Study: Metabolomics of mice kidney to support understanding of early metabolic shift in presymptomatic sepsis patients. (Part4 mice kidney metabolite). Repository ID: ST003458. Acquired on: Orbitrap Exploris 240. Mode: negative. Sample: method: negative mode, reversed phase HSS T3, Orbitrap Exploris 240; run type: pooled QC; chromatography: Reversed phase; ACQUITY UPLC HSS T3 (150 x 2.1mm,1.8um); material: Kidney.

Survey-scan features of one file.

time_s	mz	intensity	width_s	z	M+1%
407	472.227	7.3e4	7	-	-
407	498.221	7.1e4	3	-	-
407	465.236	6.5e4	3	-	-
408	314.172	5.2e5	3	-	-
408	428.165	2.7e5	3	-	-
408	458.244	2.1e5	3	-	-
408	344.219	1.8e5	3	-	-
408	540.771	1.7e5	3	-	-
408	390.170	7.2e4	5	-	-
408	506.212	7.2e4	3	-	-
408	92.920	7.2e4	44	-	-
408	407.206	6.7e4	5	-	-
409	728.493	4.0e5	3	-	-
409	391.220	3.5e5	3	-	-
409	392.220	2.4e5	4	-	-
409	465.185	1.5e5	3	-	-
409	430.160	1.4e5	3	-	-
409	378.167	1.3e5	3	-	-
409	670.342	1.3e5	3	-	-
409	483.240	1.3e5	3	-	-
409	138.907	1.1e5	38	-	-
409	396.211	9.9e4	3	-	-
409	942.509	9.7e4	3	1	48
409	428.149	9.3e4	3	-	-
409	464.200	8.1e4	3	-	-
409	416.092	7.4e4	3	-	-
409	798.913	6.9e4	3	-	-
409	192.067	6.5e4	5	-	-
409	516.268	2.1e5	3	1	30
409	499.289	1.8e5	5	-	-
409	748.861	1.6e5	3	2	92
409	491.288	1.6e5	3	-	-
409	461.089	1.6e5	3	-	-
409	544.263	1.4e5	3	-	-
409	503.252	7.8e4	3	-	-
410	428.201	1.9e5	3	-	-
410	171.103	1.5e5	4	-	-
410	594.330	1.1e5	3	-	-
410	494.230	9.1e4	3	-	-
410	236.979	7.0e4	5	-	-
410	350.185	6.9e4	7	-	-
411	412.049	4.2e5	4	-	-
411	391.149	3.3e5	4	1	15
411	663.409	2.9e5	3	1	37
411	570.326	2.6e5	3	-	-
411	592.372	2.5e5	3	-	-
411	545.226	2.2e5	4	-	-
411	385.246	2.2e5	3	-	-
411	606.303	2.1e5	3	1	34
411	377.081	2.1e5	5	1	19
411	684.319	2.0e5	3	-	-
411	204.070	2.0e5	3	-	-
411	345.143	1.9e5	5	1	19
411	472.267	1.7e5	3	-	-
411	467.210	1.6e5	3	1	29
411	964.513	1.4e5	3	-	-
411	230.140	1.4e5	3	-	-
411	633.321	1.3e5	3	-	-
411	654.236	1.3e5	3	-	-
411	406.084	1.2e5	2	-	-
411	420.083	1.1e5	3	-	-
411	385.210	1.0e5	3	-	-
411	313.132	1.0e5	3	-	-
411	396.159	9.9e4	3	-	-
411	644.207	9.7e4	3	1	43
411	543.315	9.6e4	4	-	-
411	170.082	8.8e4	5	-	-
411	431.233	8.8e4	3	-	-
411	247.119	7.8e4	3	-	-
411	579.291	7.7e4	3	-	-
411	477.239	7.6e4	3	-	-
411	735.418	7.6e4	4	-	-
411	418.084	7.3e4	3	-	-
411	445.068	7.1e4	4	-	-
411	387.225	6.5e4	3	-	-
411	499.239	4.1e5	3	1	29
411	300.193	3.8e5	4	-	-
411	421.223	2.6e5	3	-	-
411	474.239	2.5e5	3	-	-
411	448.241	1.7e5	3	-	-
411	431.251	1.6e5	3	-	-
411	646.349	1.6e5	3	2	65
411	311.943	1.6e5	3	-	-
411	542.245	1.5e5	3	-	-
411	578.356	1.5e5	3	-	-
411	529.249	1.4e5	5	-	-
411	679.404	1.2e5	4	1	39
411	413.131	1.1e5	4	1	24
411	451.233	9.7e4	7	-	-
411	693.419	9.2e4	5	1	35
411	423.219	8.5e4	3	-	-
411	428.251	8.1e4	4	-	-
411	440.219	8.0e4	3	-	-
411	706.416	7.8e4	3	-	-
411	328.995	7.5e4	3	-	-
411	491.248	7.4e4	3	-	-
412	516.304	5.0e5	3	1	26
412	748.462	5.0e5	3	1	38
412	470.299	4.9e5	3	1	21
412	533.294	4.8e5	3	1	23
